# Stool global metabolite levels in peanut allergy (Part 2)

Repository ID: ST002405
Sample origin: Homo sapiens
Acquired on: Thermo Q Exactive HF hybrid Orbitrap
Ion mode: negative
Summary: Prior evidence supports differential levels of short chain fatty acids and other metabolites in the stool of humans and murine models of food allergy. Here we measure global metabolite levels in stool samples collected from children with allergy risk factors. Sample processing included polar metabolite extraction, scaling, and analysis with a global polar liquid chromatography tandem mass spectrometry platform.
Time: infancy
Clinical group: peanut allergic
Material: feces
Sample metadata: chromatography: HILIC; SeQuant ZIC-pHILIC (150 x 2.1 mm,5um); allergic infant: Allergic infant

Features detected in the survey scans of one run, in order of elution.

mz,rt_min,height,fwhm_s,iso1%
274.1411,3.06,2.2e5,20,32
224.0965,3.06,1.7e5,18,-
344.1565,3.06,1.2e5,20,39
287.2230,3.06,1.2e5,21,-
455.2476,3.06,1.2e5,16,-
329.1755,3.06,1.1e5,18,-
284.1543,3.06,1.1e5,15,-
345.2103,3.06,1.0e5,16,-
356.2560,3.06,1.0e5,21,-
283.1917,3.06,9.3e4,24,-
252.1734,3.06,8.8e4,14,-
291.6595,3.06,8.5e4,15,-
349.2020,3.06,8.3e4,26,-
251.1651,3.06,8.0e4,30,-
169.1229,3.06,7.8e4,14,-
390.2397,3.06,7.3e4,11,-
364.0501,3.06,6.9e4,10,-
493.3533,3.06,6.5e4,20,-
96.9581,3.06,6.3e4,14,-
521.2964,3.06,6.2e4,9,-
197.0727,3.06,6.0e4,11,-
275.1943,3.06,5.6e4,16,-
413.1641,3.08,3.1e5,14,27
157.1229,3.08,2.9e5,21,-
234.5890,3.08,1.5e5,16,-
384.1485,3.08,1.3e5,14,-
213.0309,3.08,1.3e5,11,-
307.1188,3.08,1.2e5,16,-
298.1449,3.08,1.2e5,27,-
285.2075,3.08,1.2e5,20,-
207.0759,3.08,1.0e5,14,-
274.1867,3.08,7.8e4,23,-
219.1039,3.08,7.5e4,15,-
253.1808,3.08,7.2e4,24,-
96.9688,3.08,7.2e4,28,-
293.6418,3.12,1.5e5,25,-
305.1760,3.12,1.4e5,16,-
232.0774,3.12,1.1e5,15,-
256.6019,3.12,1.1e5,14,-
253.5625,3.12,9.2e4,12,-
228.1180,3.12,8.3e4,10,-
215.1285,3.12,5.8e4,14,-
449.2905,3.15,2.3e5,21,38
261.1783,3.15,1.5e5,30,38
212.0782,3.15,1.2e5,17,-
376.2240,3.15,1.2e5,15,-
587.2872,3.15,1.1e5,35,-
539.3225,3.15,1.1e5,38,-
498.2893,3.15,1.1e5,19,-
344.0708,3.15,9.6e4,14,-
215.1650,3.15,9.1e4,21,-
385.1691,3.15,8.5e4,16,-
335.0984,3.15,7.8e4,12,-
247.1173,3.15,7.2e4,32,-
400.1431,3.15,5.6e4,10,-
489.2703,3.17,2.6e5,28,29
259.1915,3.17,2.5e5,14,-
291.1601,3.17,1.3e5,14,-
222.1183,3.17,1.3e5,21,-
241.6151,3.17,1.1e5,14,-
263.6318,3.17,1.0e5,12,-
237.1495,3.17,1.0e5,35,-
554.3481,3.17,9.7e4,20,54
165.0402,3.17,8.8e4,27,-
188.1009,3.17,6.8e4,12,-
202.0871,3.17,6.8e4,12,-
233.0667,3.20,1.4e5,14,-
100.9848,3.20,1.3e5,21,-
185.1115,3.20,1.3e5,14,-
223.1815,3.20,9.0e4,18,-
155.1072,3.20,7.3e4,12,-
165.0916,3.20,7.0e4,14,-
427.2165,3.20,6.6e4,12,-
342.2398,3.23,3.8e5,18,18
223.1261,3.23,1.6e5,14,-
214.1208,3.23,1.0e5,14,-
242.1159,3.23,6.5e4,22,-
389.1322,3.23,5.8e4,11,-
317.1142,3.26,2.5e5,16,-
143.1071,3.26,2.4e5,28,-
331.2493,3.26,1.7e5,21,29
551.3047,3.26,1.2e5,26,40
201.1130,3.26,1.1e5,14,-
246.6565,3.26,9.4e4,16,-
208.1119,3.26,8.1e4,21,-
328.1123,3.26,7.3e4,10,-
267.1599,3.26,6.8e4,26,-
165.0553,3.26,6.2e4,22,-
182.0091,3.26,6.1e4,9,-
253.5705,3.29,3.9e5,13,-
232.0940,3.29,2.8e5,19,28
228.0732,3.29,2.7e5,11,26
376.0975,3.29,2.7e5,18,21
305.1185,3.29,2.4e5,20,-
227.1286,3.29,2.3e5,12,-
311.1405,3.29,1.7e5,14,-
461.2908,3.29,1.7e5,23,-
263.6325,3.29,1.6e5,11,-
212.1417,3.29,1.3e5,35,-
291.1444,3.29,1.2e5,13,-
245.9361,3.29,1.0e5,11,-
285.1818,3.29,9.7e4,14,-
457.1531,3.29,8.8e4,11,-
362.2080,3.29,8.8e4,11,-
520.3643,3.29,8.3e4,14,-
431.2112,3.29,8.2e4,16,-
288.6093,3.29,7.0e4,9,-
538.3219,3.29,6.8e4,15,-
167.1073,3.29,6.7e4,24,-
498.3221,3.29,6.6e4,18,-
240.1094,3.29,6.5e4,23,-
435.3478,3.29,6.0e4,16,-
206.6120,3.29,5.8e4,13,-
435.2745,3.29,5.7e4,16,-
211.1449,3.32,4.3e5,15,-
282.1386,3.32,3.8e5,16,29
247.1624,3.32,3.3e5,24,32
349.0778,3.32,3.3e5,11,-
443.1741,3.32,3.0e5,27,30
208.0976,3.32,2.8e5,11,-
243.1236,3.32,2.2e5,28,29
426.0441,3.32,2.0e5,13,-
225.1496,3.32,1.8e5,24,-
238.1572,3.32,1.7e5,27,-
403.2699,3.32,1.5e5,15,-
375.1841,3.32,1.5e5,18,-
223.1339,3.32,1.3e5,14,-
339.1559,3.32,1.3e5,15,-
288.6195,3.32,1.2e5,13,-
227.0924,3.32,1.1e5,24,-
407.1821,3.32,1.0e5,9,-
479.3377,3.32,9.1e4,15,-
360.1967,3.32,8.7e4,11,-
115.0391,3.32,8.5e4,27,-
229.0356,3.32,8.4e4,13,-
497.3485,3.32,8.2e4,25,-
447.2608,3.32,8.2e4,12,-
521.3479,3.32,7.8e4,27,-
349.0021,3.32,6.8e4,16,-
325.2022,3.32,6.7e4,11,-
248.6722,3.32,6.7e4,19,-
387.2540,3.32,6.7e4,13,-
106.0401,3.32,6.4e4,21,-
224.0615,3.35,3.9e5,13,-
214.1080,3.35,3.0e5,11,-
264.1384,3.35,2.9e5,14,22
237.1130,3.35,2.7e5,13,-
246.5626,3.35,1.8e5,11,-
262.1229,3.35,1.7e5,27,-
423.0756,3.35,1.6e5,13,-
447.3120,3.35,1.6e5,11,-
199.0971,3.35,1.6e5,23,-
409.2099,3.35,1.4e5,11,-
413.2671,3.35,1.4e5,11,-
246.0439,3.35,1.4e5,8,-
248.0927,3.35,1.3e5,15,-
358.1985,3.35,1.2e5,8,-
547.2945,3.35,1.1e5,13,-
273.0978,3.35,1.1e5,16,-
487.2549,3.35,1.1e5,17,-
151.0393,3.35,1.1e5,7,-
183.0658,3.35,1.1e5,11,-
394.1982,3.35,1.0e5,15,-
443.2871,3.35,8.4e4,13,-
173.0813,3.35,7.8e4,11,-
229.1078,3.35,7.4e4,9,-
379.2125,3.38,3.9e5,11,-
344.1077,3.38,3.4e5,11,-
395.0068,3.38,2.8e5,13,-
375.2148,3.38,2.7e5,9,-
370.0972,3.38,2.5e5,11,-
271.1661,3.38,2.5e5,11,-
301.1559,3.38,2.3e5,11,-
260.1706,3.38,2.3e5,28,-
160.0686,3.38,2.2e5,13,-
130.0865,3.38,1.9e5,12,-
448.3064,3.38,1.8e5,13,-
156.1025,3.38,1.8e5,13,-
240.1185,3.38,1.8e5,13,-
327.2177,3.38,1.8e5,13,-
224.1415,3.38,1.7e5,12,-
463.3066,3.38,1.7e5,20,-
438.2852,3.38,1.6e5,13,-
268.1679,3.38,1.5e5,13,-
87.0440,3.38,1.5e5,14,-
230.1032,3.38,1.4e5,13,-
378.2028,3.38,1.3e5,19,-
372.2137,3.38,1.2e5,13,-
257.1297,3.38,1.2e5,8,-
220.1787,3.38,1.1e5,13,-
159.1020,3.38,9.9e4,10,-
271.1917,3.38,9.5e4,29,-
290.1167,3.38,8.9e4,20,-
199.1335,3.38,7.8e4,22,-
254.0625,3.41,3.9e5,12,34
443.1755,3.41,3.4e5,10,26
231.0513,3.41,3.1e5,12,-
275.0232,3.41,2.6e5,10,-
346.0862,3.41,2.5e5,11,-
247.0727,3.41,2.4e5,13,-
